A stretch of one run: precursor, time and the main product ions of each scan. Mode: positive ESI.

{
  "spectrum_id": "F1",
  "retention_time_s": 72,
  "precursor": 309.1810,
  "mz": [98.060, 119.041, 136.065, 137.066, 196.099, 209.877, 210.881, 211.877, 227.889, 250.906],
  "I": [6, 12, 50, 5, 8, 100, 15, 10, 21, 7]
}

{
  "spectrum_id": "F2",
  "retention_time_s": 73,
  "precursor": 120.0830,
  "mz": [65.040, 77.041, 78.040, 78.048, 80.054, 91.055, 94.067, 102.045, 103.058, 104.047],
  "I": [8, 100, 10, 13, 29, 76, 7, 6, 39, 8]
}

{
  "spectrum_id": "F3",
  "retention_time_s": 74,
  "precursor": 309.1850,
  "mz": [91.057, 136.065, 137.067, 192.873, 209.877, 210.880, 211.879, 227.887, 245.900, 250.909],
  "I": [7, 39, 4, 6, 100, 20, 15, 13, 4, 4]
}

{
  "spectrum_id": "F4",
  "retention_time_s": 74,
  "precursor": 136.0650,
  "mz": [67.032, 82.039, 92.026, 94.043, 98.986, 99.009, 113.041, 119.037, 120.033, 136.069],
  "I": [9, 18, 38, 17, 5, 10, 6, 100, 23, 12]
}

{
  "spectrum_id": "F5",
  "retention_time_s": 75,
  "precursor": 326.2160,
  "mz": [168.084, 169.087, 170.098, 209.877, 212.147, 213.150, 227.887, 245.899, 282.152, 326.216],
  "I": [100, 12, 18, 22, 72, 12, 9, 3, 11, 26]
}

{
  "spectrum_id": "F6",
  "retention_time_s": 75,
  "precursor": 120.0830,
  "mz": [65.041, 77.041, 78.041, 79.050, 80.054, 91.060, 92.057, 93.073, 103.046, 103.057],
  "I": [11, 100, 36, 10, 37, 22, 11, 11, 13, 27]
}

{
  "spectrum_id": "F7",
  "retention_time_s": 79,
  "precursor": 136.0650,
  "mz": [77.042, 82.042, 92.027, 94.042, 96.061, 97.043, 119.038, 119.070, 120.038, 136.064],
  "I": [13, 9, 77, 8, 7, 6, 100, 11, 9, 17]
}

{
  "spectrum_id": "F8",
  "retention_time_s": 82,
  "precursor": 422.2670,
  "mz": [108.079, 154.086, 196.097, 197.103, 263.176, 309.181, 310.186, 310.201, 323.119, 422.266],
  "I": [7, 6, 76, 13, 9, 100, 7, 8, 6, 6]
}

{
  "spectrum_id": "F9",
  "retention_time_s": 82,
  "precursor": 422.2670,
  "mz": [120.086, 137.024, 154.086, 166.050, 170.049, 196.099, 197.101, 263.178, 309.182, 310.190],
  "I": [5, 5, 12, 5, 6, 70, 8, 9, 100, 15]
}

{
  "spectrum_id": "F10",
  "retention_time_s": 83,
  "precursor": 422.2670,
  "mz": [91.058, 117.065, 154.090, 195.056, 196.097, 266.192, 308.155, 309.181, 310.184, 323.156],
  "I": [13, 13, 14, 14, 72, 10, 10, 100, 29, 12]
}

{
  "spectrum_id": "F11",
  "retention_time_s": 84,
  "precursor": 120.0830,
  "mz": [65.044, 77.041, 78.033, 78.047, 79.058, 80.052, 91.056, 103.057, 104.057, 120.085],
  "I": [3, 100, 8, 10, 10, 15, 36, 46, 6, 7]
}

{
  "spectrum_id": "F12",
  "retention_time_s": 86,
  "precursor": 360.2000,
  "mz": [79.058, 103.057, 107.053, 131.053, 136.065, 168.084, 212.146, 213.152, 316.136, 360.199],
  "I": [14, 82, 24, 13, 27, 68, 100, 15, 15, 38]
}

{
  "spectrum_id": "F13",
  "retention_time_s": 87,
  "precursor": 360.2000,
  "mz": [79.058, 103.057, 107.051, 131.052, 136.065, 168.084, 170.097, 182.099, 212.146, 360.196],
  "I": [23, 75, 27, 24, 15, 63, 18, 15, 100, 36]
}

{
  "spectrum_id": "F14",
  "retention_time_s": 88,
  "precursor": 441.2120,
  "mz": [120.085, 125.027, 168.085, 211.080, 214.077, 226.075, 240.091, 264.119, 282.137, 283.134],
  "I": [10, 7, 7, 5, 13, 11, 7, 5, 100, 7]
}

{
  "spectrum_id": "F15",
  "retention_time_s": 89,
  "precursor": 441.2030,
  "mz": [110.092, 124.072, 125.028, 127.042, 136.058, 154.117, 194.126, 226.071, 282.138, 283.143],
  "I": [9, 8, 16, 8, 9, 8, 16, 13, 100, 14]
}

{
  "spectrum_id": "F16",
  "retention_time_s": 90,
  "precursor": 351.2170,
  "mz": [103.054, 105.074, 115.057, 122.061, 133.067, 150.101, 179.121, 209.876, 233.086, 262.124],
  "I": [17, 12, 26, 14, 100, 10, 12, 14, 20, 11]
}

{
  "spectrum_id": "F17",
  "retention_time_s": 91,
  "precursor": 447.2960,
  "mz": [136.073, 149.027, 164.067, 193.051, 208.106, 237.087, 257.001, 293.148, 347.816, 447.298],
  "I": [4, 19, 4, 12, 3, 3, 3, 3, 3, 100]
}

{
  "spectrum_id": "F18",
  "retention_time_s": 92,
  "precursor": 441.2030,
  "mz": [102.059, 105.071, 125.023, 152.107, 170.118, 212.066, 282.140, 283.139, 290.156, 441.200],
  "I": [16, 11, 13, 11, 27, 13, 100, 26, 9, 11]
}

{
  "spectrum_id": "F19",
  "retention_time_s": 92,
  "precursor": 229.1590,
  "mz": [91.056, 115.057, 128.068, 142.067, 151.038, 154.070, 168.074, 183.096, 184.104, 186.090],
  "I": [18, 70, 18, 26, 19, 10, 28, 100, 12, 12]
}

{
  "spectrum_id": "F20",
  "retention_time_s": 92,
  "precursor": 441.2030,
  "mz": [86.100, 109.091, 120.083, 123.057, 126.056, 127.057, 162.100, 214.076, 282.140, 283.147],
  "I": [18, 8, 10, 10, 9, 11, 11, 26, 100, 21]
}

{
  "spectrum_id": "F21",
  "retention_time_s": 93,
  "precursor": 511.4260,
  "mz": [100.114, 110.110, 111.049, 120.083, 170.157, 171.157, 182.157, 198.153, 210.154, 314.286],
  "I": [13, 9, 10, 10, 100, 13, 24, 59, 23, 18]
}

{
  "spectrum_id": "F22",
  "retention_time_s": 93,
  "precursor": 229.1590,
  "mz": [95.019, 108.071, 115.058, 142.069, 146.063, 154.069, 168.075, 182.087, 183.092, 184.104],
  "I": [8, 11, 75, 10, 8, 9, 11, 11, 100, 9]
}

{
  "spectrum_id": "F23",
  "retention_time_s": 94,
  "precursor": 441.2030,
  "mz": [120.087, 123.047, 125.026, 128.034, 168.068, 214.072, 226.065, 254.143, 282.138, 283.141],
  "I": [4, 3, 5, 3, 5, 14, 3, 4, 100, 17]
}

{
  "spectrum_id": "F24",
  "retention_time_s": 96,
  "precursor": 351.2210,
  "mz": [115.058, 122.063, 129.069, 172.075, 173.091, 194.124, 199.129, 209.873, 223.090, 239.166],
  "I": [68, 45, 54, 42, 100, 45, 50, 41, 47, 73]
}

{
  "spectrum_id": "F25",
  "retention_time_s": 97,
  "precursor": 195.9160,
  "mz": [78.990, 115.062, 120.950, 129.063, 138.954, 141.071, 143.059, 152.067, 156.963, 168.080],
  "I": [18, 13, 11, 9, 100, 10, 10, 10, 25, 10]
}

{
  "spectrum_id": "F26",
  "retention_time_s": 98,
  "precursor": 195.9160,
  "mz": [70.070, 72.939, 72.942, 72.948, 91.056, 124.118, 128.067, 138.954, 156.963, 167.081],
  "I": [7, 12, 10, 25, 7, 32, 7, 100, 15, 28]
}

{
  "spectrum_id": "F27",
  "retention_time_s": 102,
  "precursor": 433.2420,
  "mz": [103.054, 105.073, 115.058, 133.067, 134.072, 161.061, 189.060, 202.091, 256.138, 274.147],
  "I": [12, 72, 7, 100, 9, 46, 35, 17, 12, 8]
}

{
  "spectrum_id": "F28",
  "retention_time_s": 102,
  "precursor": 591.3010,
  "mz": [206.120, 251.146, 252.126, 267.101, 319.195, 365.211, 462.262, 463.265, 545.308, 591.309],
  "I": [9, 11, 14, 14, 10, 51, 100, 39, 9, 65]
}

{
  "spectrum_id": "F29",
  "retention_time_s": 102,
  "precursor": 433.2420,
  "mz": [86.096, 105.072, 133.068, 134.066, 136.064, 161.063, 189.059, 202.088, 274.150, 334.812],
  "I": [8, 68, 100, 11, 8, 24, 33, 24, 9, 6]
}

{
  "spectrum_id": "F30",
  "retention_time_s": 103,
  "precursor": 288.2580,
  "mz": [86.101, 88.077, 91.059, 106.089, 117.075, 120.083, 132.069, 133.070, 136.059, 242.252],
  "I": [6, 100, 5, 5, 7, 6, 11, 5, 8, 10]
}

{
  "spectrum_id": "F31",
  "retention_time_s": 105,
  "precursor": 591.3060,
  "mz": [138.055, 206.118, 251.147, 267.100, 319.204, 365.209, 366.210, 462.262, 463.262, 591.307],
  "I": [6, 8, 7, 7, 5, 39, 6, 100, 21, 60]
}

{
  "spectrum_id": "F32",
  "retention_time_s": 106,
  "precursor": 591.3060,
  "mz": [138.054, 252.123, 267.097, 319.205, 365.208, 366.213, 462.265, 463.264, 545.289, 591.305],
  "I": [6, 17, 9, 8, 49, 11, 100, 26, 6, 76]
}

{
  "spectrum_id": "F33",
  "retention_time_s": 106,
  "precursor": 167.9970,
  "mz": [77.042, 80.051, 90.035, 96.962, 108.005, 109.014, 124.021, 134.062, 135.018, 136.025],
  "I": [23, 22, 15, 14, 24, 34, 48, 100, 96, 16]
}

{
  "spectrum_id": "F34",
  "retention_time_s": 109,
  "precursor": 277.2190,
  "mz": [81.074, 91.057, 105.072, 120.082, 132.908, 133.913, 149.911, 150.916, 151.923, 167.918],
  "I": [28, 66, 19, 26, 57, 100, 63, 45, 44, 60]
}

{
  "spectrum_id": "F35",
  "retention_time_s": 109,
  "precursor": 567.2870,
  "mz": [138.045, 178.126, 305.152, 323.157, 332.119, 369.144, 420.218, 421.231, 468.216, 567.289],
  "I": [11, 14, 21, 62, 13, 20, 100, 20, 38, 28]
}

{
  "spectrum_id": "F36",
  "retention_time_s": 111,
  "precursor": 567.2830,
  "mz": [138.055, 178.088, 183.078, 188.063, 237.121, 323.160, 324.171, 420.213, 421.214, 567.288],
  "I": [16, 14, 15, 16, 13, 69, 14, 100, 19, 58]
}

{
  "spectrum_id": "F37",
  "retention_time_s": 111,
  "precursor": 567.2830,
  "mz": [138.060, 224.092, 237.126, 238.112, 277.152, 280.097, 323.161, 420.215, 421.224, 567.286],
  "I": [13, 21, 14, 10, 9, 10, 34, 100, 11, 10]
}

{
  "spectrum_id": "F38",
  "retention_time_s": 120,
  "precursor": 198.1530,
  "mz": [72.984, 91.056, 96.962, 120.941, 138.954, 139.950, 140.950, 153.071, 156.963, 169.074],
  "I": [8, 19, 17, 17, 100, 22, 26, 20, 24, 8]
}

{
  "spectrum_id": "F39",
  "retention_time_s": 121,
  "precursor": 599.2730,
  "mz": [111.046, 169.052, 187.103, 209.083, 227.091, 355.141, 413.178, 453.213, 454.205, 599.277],
  "I": [43, 36, 32, 72, 92, 39, 100, 51, 49, 45]
}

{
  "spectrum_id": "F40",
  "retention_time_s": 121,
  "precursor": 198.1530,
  "mz": [72.936, 78.988, 89.945, 120.944, 122.946, 138.953, 140.946, 146.065, 156.965, 157.960],
  "I": [13, 22, 11, 11, 15, 100, 13, 7, 28, 14]
}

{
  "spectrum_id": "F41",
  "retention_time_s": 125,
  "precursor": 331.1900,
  "mz": [78.044, 91.057, 92.057, 129.068, 156.086, 169.087, 211.874, 212.878, 240.275, 254.924],
  "I": [18, 100, 21, 13, 10, 21, 29, 13, 28, 11]
}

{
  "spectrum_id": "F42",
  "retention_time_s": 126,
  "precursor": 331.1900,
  "mz": [91.057, 92.061, 126.121, 128.059, 133.069, 204.086, 210.877, 211.878, 218.202, 240.277],
  "I": [100, 11, 9, 9, 7, 8, 8, 21, 9, 27]
}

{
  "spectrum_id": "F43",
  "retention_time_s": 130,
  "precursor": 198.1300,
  "mz": [71.933, 78.986, 91.049, 91.058, 94.063, 120.945, 121.940, 138.956, 139.039, 156.963],
  "I": [11, 13, 33, 47, 22, 19, 14, 100, 8, 27]
}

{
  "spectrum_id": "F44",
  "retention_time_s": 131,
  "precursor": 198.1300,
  "mz": [72.942, 91.050, 91.059, 92.068, 106.062, 119.064, 120.960, 128.070, 138.953, 139.953],
  "I": [11, 23, 100, 13, 7, 7, 14, 10, 81, 11]
}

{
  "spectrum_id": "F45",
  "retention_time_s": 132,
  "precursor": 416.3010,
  "mz": [91.056, 119.088, 121.102, 133.103, 161.100, 161.134, 203.146, 204.149, 219.178, 220.182],
  "I": [4, 2, 2, 2, 1, 2, 41, 4, 100, 16]
}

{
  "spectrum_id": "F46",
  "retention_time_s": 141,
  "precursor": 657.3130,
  "mz": [101.065, 111.047, 187.100, 227.092, 245.144, 267.125, 413.183, 414.184, 453.214, 454.223],
  "I": [8, 23, 13, 32, 15, 26, 100, 18, 43, 18]
}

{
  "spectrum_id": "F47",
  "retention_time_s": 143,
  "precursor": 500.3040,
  "mz": [173.062, 188.073, 258.148, 273.163, 307.155, 317.207, 335.220, 342.176, 353.235, 500.299],
  "I": [15, 31, 17, 20, 14, 16, 69, 16, 100, 92]
}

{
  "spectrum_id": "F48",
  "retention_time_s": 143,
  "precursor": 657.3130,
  "mz": [187.100, 227.092, 228.093, 245.144, 267.126, 413.179, 414.187, 453.210, 454.213, 657.315],
  "I": [41, 64, 52, 46, 56, 100, 33, 75, 31, 81]
}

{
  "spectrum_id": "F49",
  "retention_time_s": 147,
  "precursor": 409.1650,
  "mz": [119.044, 125.098, 135.093, 145.068, 150.126, 164.111, 226.081, 268.844, 275.139, 409.169],
  "I": [9, 12, 7, 10, 6, 12, 7, 12, 7, 100]
}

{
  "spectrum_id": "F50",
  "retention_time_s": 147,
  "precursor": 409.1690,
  "mz": [132.052, 155.066, 167.997, 212.038, 224.081, 232.093, 238.184, 244.068, 289.126, 409.165],
  "I": [6, 6, 5, 7, 6, 8, 7, 5, 8, 100]
}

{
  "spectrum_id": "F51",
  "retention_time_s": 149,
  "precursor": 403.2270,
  "mz": [91.057, 93.072, 105.072, 115.057, 117.072, 118.076, 145.068, 173.063, 186.098, 244.137],
  "I": [11, 4, 10, 36, 100, 6, 7, 27, 6, 5]
}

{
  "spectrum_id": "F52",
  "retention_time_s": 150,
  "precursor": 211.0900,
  "mz": [115.057, 140.052, 166.067, 167.062, 168.072, 169.080, 170.083, 192.071, 193.081, 211.090],
  "I": [60, 45, 11, 31, 23, 100, 11, 15, 56, 9]
}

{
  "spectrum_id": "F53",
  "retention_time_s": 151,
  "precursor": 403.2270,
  "mz": [91.057, 93.073, 105.072, 115.057, 117.073, 118.075, 145.068, 173.064, 186.096, 373.095],
  "I": [11, 6, 17, 39, 100, 7, 6, 26, 7, 11]
}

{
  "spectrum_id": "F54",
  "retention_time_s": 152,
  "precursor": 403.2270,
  "mz": [91.056, 105.073, 115.058, 117.073, 145.068, 173.064, 174.095, 183.035, 186.096, 373.097],
  "I": [7, 13, 36, 100, 7, 27, 6, 5, 9, 22]
}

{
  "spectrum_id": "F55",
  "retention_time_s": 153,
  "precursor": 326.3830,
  "mz": [124.047, 186.225, 187.227, 196.082, 209.878, 210.878, 227.889, 228.888, 245.897, 326.379],
  "I": [3, 18, 3, 2, 100, 14, 29, 3, 5, 31]
}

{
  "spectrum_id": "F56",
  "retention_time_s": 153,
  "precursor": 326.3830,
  "mz": [134.058, 186.224, 187.227, 209.877, 210.876, 225.893, 227.889, 228.025, 245.903, 326.383],
  "I": [4, 33, 6, 100, 15, 3, 46, 3, 5, 38]
}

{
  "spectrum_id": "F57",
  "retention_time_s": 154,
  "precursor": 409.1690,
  "mz": [130.090, 135.105, 230.144, 251.087, 251.794, 262.100, 277.150, 298.098, 306.201, 409.166],
  "I": [7, 9, 8, 7, 7, 8, 11, 10, 12, 100]
}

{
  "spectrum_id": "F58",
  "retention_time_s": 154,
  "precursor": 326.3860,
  "mz": [186.223, 187.231, 207.883, 209.878, 210.879, 211.879, 227.889, 228.888, 245.900, 326.382],
  "I": [21, 2, 4, 100, 9, 8, 32, 4, 6, 43]
}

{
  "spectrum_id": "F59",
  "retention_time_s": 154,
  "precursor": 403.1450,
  "mz": [115.058, 117.073, 173.063, 183.030, 186.097, 211.031, 327.088, 330.077, 373.098, 374.100],
  "I": [34, 100, 32, 10, 12, 9, 10, 8, 71, 14]
}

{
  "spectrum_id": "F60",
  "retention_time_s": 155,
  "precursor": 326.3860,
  "mz": [116.054, 186.226, 207.878, 209.878, 210.875, 211.876, 225.894, 227.890, 245.892, 326.383],
  "I": [3, 14, 3, 100, 15, 4, 3, 32, 6, 22]
}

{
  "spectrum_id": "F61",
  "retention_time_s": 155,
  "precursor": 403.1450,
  "mz": [115.058, 117.073, 145.068, 173.063, 183.033, 240.141, 329.076, 330.077, 373.097, 374.104],
  "I": [38, 100, 12, 41, 13, 10, 12, 9, 87, 13]
}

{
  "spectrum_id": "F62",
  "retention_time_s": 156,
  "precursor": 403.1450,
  "mz": [91.058, 115.058, 117.073, 118.076, 173.063, 183.032, 301.074, 330.077, 373.099, 374.098],
  "I": [12, 38, 100, 12, 30, 16, 13, 19, 67, 12]
}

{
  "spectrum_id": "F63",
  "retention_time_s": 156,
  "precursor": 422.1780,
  "mz": [180.087, 205.079, 206.088, 207.093, 217.073, 234.083, 235.089, 263.086, 264.089, 281.100],
  "I": [8, 9, 27, 11, 3, 2, 7, 100, 11, 3]
}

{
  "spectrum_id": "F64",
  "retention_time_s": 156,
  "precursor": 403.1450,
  "mz": [115.059, 116.058, 117.072, 145.068, 161.094, 173.065, 183.031, 187.101, 373.097, 374.094],
  "I": [46, 22, 100, 18, 15, 25, 20, 18, 77, 17]
}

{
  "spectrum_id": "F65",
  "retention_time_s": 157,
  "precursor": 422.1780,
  "mz": [180.085, 205.078, 206.087, 207.092, 232.061, 235.092, 236.094, 247.091, 263.086, 264.092],
  "I": [6, 11, 33, 14, 3, 6, 4, 3, 100, 13]
}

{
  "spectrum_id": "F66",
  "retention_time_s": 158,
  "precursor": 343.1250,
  "mz": [153.019, 178.998, 282.093, 284.072, 285.083, 299.092, 311.058, 313.075, 313.091, 327.088],
  "I": [34, 27, 68, 32, 28, 75, 30, 100, 33, 27]
}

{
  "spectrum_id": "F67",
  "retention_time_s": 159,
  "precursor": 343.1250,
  "mz": [133.067, 153.029, 181.015, 239.073, 282.091, 285.082, 299.094, 299.144, 311.057, 313.074],
  "I": [21, 23, 19, 28, 62, 39, 47, 19, 23, 100]
}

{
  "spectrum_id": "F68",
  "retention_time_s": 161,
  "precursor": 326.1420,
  "mz": [192.879, 207.882, 209.878, 210.877, 210.890, 211.877, 225.894, 227.888, 228.889, 245.896],
  "I": [3, 4, 100, 12, 2, 3, 2, 35, 3, 11]
}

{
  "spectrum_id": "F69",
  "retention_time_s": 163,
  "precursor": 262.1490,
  "mz": [146.098, 186.095, 187.103, 188.106, 202.129, 203.134, 232.102, 246.117, 247.124, 262.148],
  "I": [3, 16, 17, 4, 5, 17, 15, 100, 35, 27]
}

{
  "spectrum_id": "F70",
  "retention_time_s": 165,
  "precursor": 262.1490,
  "mz": [146.099, 186.094, 187.102, 188.108, 202.127, 203.133, 232.101, 246.116, 247.122, 262.148],
  "I": [4, 14, 15, 5, 4, 14, 13, 100, 31, 28]
}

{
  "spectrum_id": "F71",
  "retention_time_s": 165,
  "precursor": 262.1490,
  "mz": [147.073, 173.085, 186.094, 187.102, 203.135, 206.086, 232.100, 246.117, 247.122, 262.149],
  "I": [4, 4, 12, 14, 15, 4, 13, 100, 33, 27]
}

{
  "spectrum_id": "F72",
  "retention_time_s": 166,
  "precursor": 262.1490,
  "mz": [186.094, 187.103, 188.110, 202.130, 203.133, 206.085, 232.101, 246.117, 247.123, 262.148],
  "I": [11, 18, 6, 4, 16, 6, 13, 100, 39, 31]
}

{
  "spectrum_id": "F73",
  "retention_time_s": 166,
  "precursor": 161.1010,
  "mz": [77.042, 91.057, 103.058, 105.072, 115.056, 117.073, 121.069, 131.053, 145.068, 146.075],
  "I": [35, 47, 61, 38, 52, 34, 56, 100, 61, 45]
}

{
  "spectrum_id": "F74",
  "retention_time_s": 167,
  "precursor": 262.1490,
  "mz": [146.062, 146.098, 186.094, 187.101, 188.108, 203.134, 232.100, 246.117, 247.123, 262.148],
  "I": [5, 5, 12, 17, 4, 19, 13, 100, 30, 32]
}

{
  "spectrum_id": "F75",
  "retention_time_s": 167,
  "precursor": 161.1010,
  "mz": [77.042, 91.057, 103.056, 105.073, 115.057, 121.068, 127.057, 131.053, 145.067, 146.074],
  "I": [32, 47, 55, 42, 39, 44, 42, 100, 47, 51]
}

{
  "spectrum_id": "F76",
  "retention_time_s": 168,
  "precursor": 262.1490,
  "mz": [91.058, 186.092, 187.102, 202.127, 203.135, 205.076, 232.101, 246.116, 247.121, 262.148],
  "I": [6, 12, 14, 8, 19, 7, 14, 100, 35, 30]
}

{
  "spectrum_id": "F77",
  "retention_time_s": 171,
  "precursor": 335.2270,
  "mz": [91.057, 107.050, 115.057, 116.063, 117.072, 145.068, 217.090, 232.120, 258.894, 276.901],
  "I": [13, 2, 58, 4, 100, 2, 9, 2, 3, 2]
}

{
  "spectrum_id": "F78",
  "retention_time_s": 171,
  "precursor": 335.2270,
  "mz": [91.057, 115.057, 116.064, 117.073, 118.079, 145.067, 173.064, 217.091, 246.131, 276.906],
  "I": [15, 73, 3, 100, 4, 6, 3, 8, 3, 5]
}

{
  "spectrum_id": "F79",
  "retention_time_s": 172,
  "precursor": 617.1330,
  "mz": [136.064, 137.067, 149.027, 187.095, 193.052, 215.038, 237.077, 280.111, 281.115, 316.739],
  "I": [100, 10, 15, 6, 8, 5, 13, 88, 6, 6]
}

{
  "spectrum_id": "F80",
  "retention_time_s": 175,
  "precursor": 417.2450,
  "mz": [91.057, 115.058, 117.073, 118.077, 145.069, 172.081, 173.063, 186.094, 240.139, 258.151],
  "I": [9, 43, 100, 11, 10, 5, 36, 9, 5, 8]
}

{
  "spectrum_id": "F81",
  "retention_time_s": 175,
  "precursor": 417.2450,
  "mz": [91.057, 115.057, 117.073, 118.075, 145.069, 173.064, 186.094, 202.090, 240.145, 258.153],
  "I": [8, 32, 100, 7, 11, 37, 8, 5, 8, 10]
}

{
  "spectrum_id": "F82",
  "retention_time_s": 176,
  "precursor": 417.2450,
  "mz": [91.057, 115.056, 117.073, 118.076, 145.068, 173.064, 186.097, 202.089, 240.144, 258.152],
  "I": [6, 40, 100, 6, 10, 39, 8, 5, 8, 9]
}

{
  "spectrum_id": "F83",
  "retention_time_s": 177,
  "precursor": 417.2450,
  "mz": [91.058, 115.057, 117.073, 118.075, 145.068, 173.062, 174.089, 186.096, 202.088, 258.155],
  "I": [7, 30, 100, 6, 11, 40, 5, 9, 6, 6]
}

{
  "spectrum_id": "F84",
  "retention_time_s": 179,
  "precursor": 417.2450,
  "mz": [115.058, 116.062, 117.073, 118.077, 145.068, 149.028, 173.064, 186.096, 240.142, 258.150],
  "I": [42, 6, 100, 12, 8, 9, 36, 8, 7, 9]
}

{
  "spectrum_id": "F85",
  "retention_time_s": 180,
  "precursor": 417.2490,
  "mz": [91.056, 115.058, 117.073, 118.076, 145.068, 149.027, 173.064, 174.095, 186.093, 230.087],
  "I": [9, 28, 100, 7, 8, 9, 29, 6, 9, 8]
}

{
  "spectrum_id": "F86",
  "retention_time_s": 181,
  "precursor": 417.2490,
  "mz": [115.057, 117.073, 118.076, 145.068, 149.028, 173.064, 174.096, 186.095, 230.087, 240.142],
  "I": [35, 100, 11, 13, 8, 32, 7, 13, 7, 8]
}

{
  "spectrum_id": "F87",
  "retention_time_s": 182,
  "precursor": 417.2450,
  "mz": [91.057, 115.057, 117.073, 118.077, 145.068, 173.064, 186.094, 230.085, 240.140, 258.157],
  "I": [7, 37, 100, 7, 6, 38, 17, 6, 9, 5]
}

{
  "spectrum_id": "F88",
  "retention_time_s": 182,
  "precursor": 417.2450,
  "mz": [86.100, 91.057, 115.057, 117.073, 145.069, 173.064, 174.095, 186.095, 230.086, 240.140],
  "I": [5, 7, 39, 100, 7, 31, 8, 14, 6, 11]
}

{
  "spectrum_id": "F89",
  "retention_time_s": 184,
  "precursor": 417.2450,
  "mz": [91.056, 115.058, 117.073, 118.077, 145.068, 173.063, 174.094, 186.098, 230.086, 240.142],
  "I": [10, 36, 100, 8, 8, 38, 10, 15, 8, 10]
}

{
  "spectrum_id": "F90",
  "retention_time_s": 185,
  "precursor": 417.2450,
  "mz": [91.059, 115.057, 116.060, 117.073, 118.079, 145.066, 173.064, 174.093, 186.094, 240.142],
  "I": [11, 39, 7, 100, 11, 9, 22, 11, 25, 11]
}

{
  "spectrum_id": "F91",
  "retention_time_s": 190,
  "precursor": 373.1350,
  "mz": [183.032, 211.028, 283.066, 297.080, 299.058, 300.067, 315.091, 328.065, 343.088, 344.086],
  "I": [17, 12, 11, 15, 11, 19, 7, 11, 100, 25]
}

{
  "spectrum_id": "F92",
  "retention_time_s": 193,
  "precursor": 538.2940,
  "mz": [196.078, 197.064, 280.136, 312.127, 326.144, 372.224, 425.190, 425.214, 426.225, 439.231],
  "I": [18, 14, 25, 20, 15, 11, 18, 100, 10, 16]
}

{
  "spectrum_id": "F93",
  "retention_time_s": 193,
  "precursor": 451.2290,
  "mz": [115.058, 116.052, 117.073, 118.077, 120.082, 145.070, 173.064, 217.090, 240.145, 274.126],
  "I": [22, 7, 100, 5, 6, 7, 29, 5, 5, 13]
}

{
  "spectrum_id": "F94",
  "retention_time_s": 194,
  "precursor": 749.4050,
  "mz": [111.040, 143.100, 200.117, 214.122, 244.138, 274.132, 408.148, 435.216, 479.237, 749.414],
  "I": [2, 2, 4, 3, 2, 2, 4, 2, 3, 100]
}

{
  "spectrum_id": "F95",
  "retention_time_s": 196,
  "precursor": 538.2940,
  "mz": [196.077, 197.077, 326.136, 425.210, 426.212, 434.151, 439.231, 440.222, 494.197, 538.295],
  "I": [39, 30, 47, 100, 36, 23, 68, 43, 28, 47]
}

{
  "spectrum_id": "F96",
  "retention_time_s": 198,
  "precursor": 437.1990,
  "mz": [97.069, 161.139, 191.035, 205.077, 233.069, 261.067, 277.206, 284.159, 304.118, 437.200],
  "I": [8, 9, 9, 51, 9, 32, 12, 9, 11, 100]
}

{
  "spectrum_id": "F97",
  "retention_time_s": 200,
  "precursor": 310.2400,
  "mz": [167.060, 192.876, 209.877, 210.877, 211.880, 227.888, 245.880, 250.909, 268.909, 269.923],
  "I": [5, 6, 100, 13, 6, 14, 3, 4, 3, 3]
}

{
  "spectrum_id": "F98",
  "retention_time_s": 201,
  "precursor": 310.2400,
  "mz": [140.050, 167.066, 209.876, 210.881, 211.874, 227.888, 228.887, 246.898, 250.908, 253.907],
  "I": [4, 3, 100, 10, 8, 19, 3, 3, 4, 2]
}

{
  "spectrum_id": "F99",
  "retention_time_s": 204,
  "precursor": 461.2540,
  "mz": [91.055, 107.087, 119.088, 120.092, 121.068, 135.081, 256.118, 273.029, 354.197, 461.256],
  "I": [24, 39, 100, 14, 9, 18, 12, 7, 8, 27]
}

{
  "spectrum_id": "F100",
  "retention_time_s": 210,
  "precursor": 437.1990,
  "mz": [104.063, 107.087, 149.069, 151.080, 183.119, 268.111, 269.196, 299.199, 303.117, 437.194],
  "I": [7, 5, 15, 5, 17, 13, 5, 8, 21, 100]
}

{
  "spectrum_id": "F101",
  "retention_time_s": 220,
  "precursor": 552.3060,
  "mz": [196.076, 197.062, 241.100, 280.131, 282.145, 326.141, 439.226, 440.227, 441.232, 552.302],
  "I": [51, 15, 11, 37, 13, 41, 100, 27, 21, 26]
}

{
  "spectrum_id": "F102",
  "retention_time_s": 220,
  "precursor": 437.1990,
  "mz": [72.083, 108.087, 130.081, 133.100, 145.087, 147.056, 314.843, 366.294, 420.350, 437.201],
  "I": [5, 5, 6, 8, 6, 5, 6, 12, 10, 100]
}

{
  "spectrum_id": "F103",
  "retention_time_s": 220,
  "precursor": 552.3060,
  "mz": [196.078, 280.144, 308.135, 326.138, 327.142, 439.226, 440.222, 440.244, 479.282, 552.310],
  "I": [22, 7, 13, 22, 9, 100, 16, 8, 8, 24]
}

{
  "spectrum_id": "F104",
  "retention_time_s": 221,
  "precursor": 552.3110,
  "mz": [118.084, 196.078, 280.134, 282.146, 326.141, 327.141, 365.230, 439.228, 440.227, 552.311],
  "I": [11, 30, 64, 22, 44, 16, 22, 100, 18, 18]
}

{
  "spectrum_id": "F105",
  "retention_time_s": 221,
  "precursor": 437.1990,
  "mz": [105.033, 125.003, 137.070, 153.074, 212.248, 226.089, 232.214, 264.183, 381.241, 437.204],
  "I": [8, 9, 5, 5, 6, 6, 7, 8, 9, 100]
}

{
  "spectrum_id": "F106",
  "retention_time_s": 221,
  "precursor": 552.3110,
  "mz": [196.076, 197.073, 280.135, 282.156, 326.137, 327.138, 439.227, 440.222, 440.240, 552.307],
  "I": [17, 6, 24, 7, 20, 7, 100, 9, 8, 17]
}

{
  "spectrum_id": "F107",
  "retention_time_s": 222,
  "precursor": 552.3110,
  "mz": [117.069, 196.077, 264.145, 280.134, 282.155, 326.136, 326.155, 439.229, 440.227, 552.304],
  "I": [13, 19, 7, 19, 8, 32, 7, 100, 20, 25]
}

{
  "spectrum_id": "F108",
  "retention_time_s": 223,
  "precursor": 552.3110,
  "mz": [196.076, 280.134, 281.144, 282.152, 326.140, 327.148, 421.215, 439.226, 440.231, 552.310],
  "I": [26, 32, 6, 17, 39, 9, 6, 100, 18, 25]
}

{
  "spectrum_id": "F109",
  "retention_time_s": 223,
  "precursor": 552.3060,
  "mz": [196.083, 264.151, 280.132, 282.145, 326.143, 327.145, 421.211, 439.227, 440.232, 552.310],
  "I": [17, 6, 28, 8, 22, 8, 18, 100, 22, 30]
}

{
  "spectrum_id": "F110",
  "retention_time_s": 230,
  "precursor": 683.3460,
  "mz": [314.121, 315.125, 364.230, 427.200, 473.205, 474.208, 552.247, 570.264, 571.268, 683.348],
  "I": [11, 8, 8, 17, 18, 10, 10, 100, 26, 59]
}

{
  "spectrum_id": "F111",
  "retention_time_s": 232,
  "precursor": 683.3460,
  "mz": [314.119, 319.165, 398.212, 427.205, 455.195, 473.208, 552.252, 570.263, 571.267, 683.352],
  "I": [12, 6, 6, 13, 7, 32, 8, 100, 37, 61]
}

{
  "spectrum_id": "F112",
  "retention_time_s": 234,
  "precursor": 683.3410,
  "mz": [194.061, 314.126, 427.209, 428.196, 429.044, 473.208, 473.283, 570.268, 571.260, 683.350],
  "I": [18, 36, 25, 19, 21, 30, 19, 81, 45, 100]
}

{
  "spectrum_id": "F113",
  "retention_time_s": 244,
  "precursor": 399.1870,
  "mz": [97.098, 107.090, 158.105, 195.103, 196.112, 278.872, 280.122, 296.296, 297.301, 355.329],
  "I": [15, 9, 7, 100, 20, 14, 11, 85, 9, 14]
}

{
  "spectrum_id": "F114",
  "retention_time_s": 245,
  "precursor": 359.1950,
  "mz": [77.041, 79.057, 81.072, 91.057, 93.073, 95.091, 105.073, 107.090, 109.104, 119.088],
  "I": [61, 66, 54, 100, 79, 54, 53, 21, 32, 35]
}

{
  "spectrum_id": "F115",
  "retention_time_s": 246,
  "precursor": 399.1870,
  "mz": [85.067, 98.102, 133.100, 151.119, 195.098, 196.104, 296.297, 297.273, 297.302, 335.222],
  "I": [5, 6, 6, 5, 100, 16, 47, 6, 18, 11]
}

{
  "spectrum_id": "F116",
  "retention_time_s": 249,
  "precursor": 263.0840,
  "mz": [93.072, 131.076, 133.905, 140.053, 141.055, 150.922, 167.062, 168.070, 185.075, 200.930],
  "I": [2, 1, 3, 64, 14, 2, 100, 9, 7, 2]
}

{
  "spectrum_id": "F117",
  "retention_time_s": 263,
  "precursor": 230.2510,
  "mz": [77.042, 80.032, 95.050, 96.053, 105.037, 108.019, 108.026, 123.044, 151.044, 152.050],
  "I": [41, 11, 30, 13, 55, 8, 24, 11, 100, 20]
}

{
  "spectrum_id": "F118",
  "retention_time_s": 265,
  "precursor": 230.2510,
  "mz": [77.041, 80.030, 95.051, 105.035, 106.038, 108.025, 123.046, 140.063, 151.042, 152.045],
  "I": [28, 4, 37, 23, 4, 16, 7, 4, 100, 20]
}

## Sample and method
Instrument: Xevo G2 Q-Tof
Study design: Bacillus velezensis was grown alone and in co-culture with the pathogens Burkholderia glumae, Gaeumannomyces graminis and Rhizoctonia solani on LB or PDA. Extracts from monocultures, co-culture zones and interaction zones were compared with medium blanks to study metabolites produced during antagonism.
Preparation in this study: Extracts from agar cultures analysed by LC-MS on a Xevo G2 Q-Tof, centroid data; three injections per sample.
Run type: medium control
Medium: PDA
Study: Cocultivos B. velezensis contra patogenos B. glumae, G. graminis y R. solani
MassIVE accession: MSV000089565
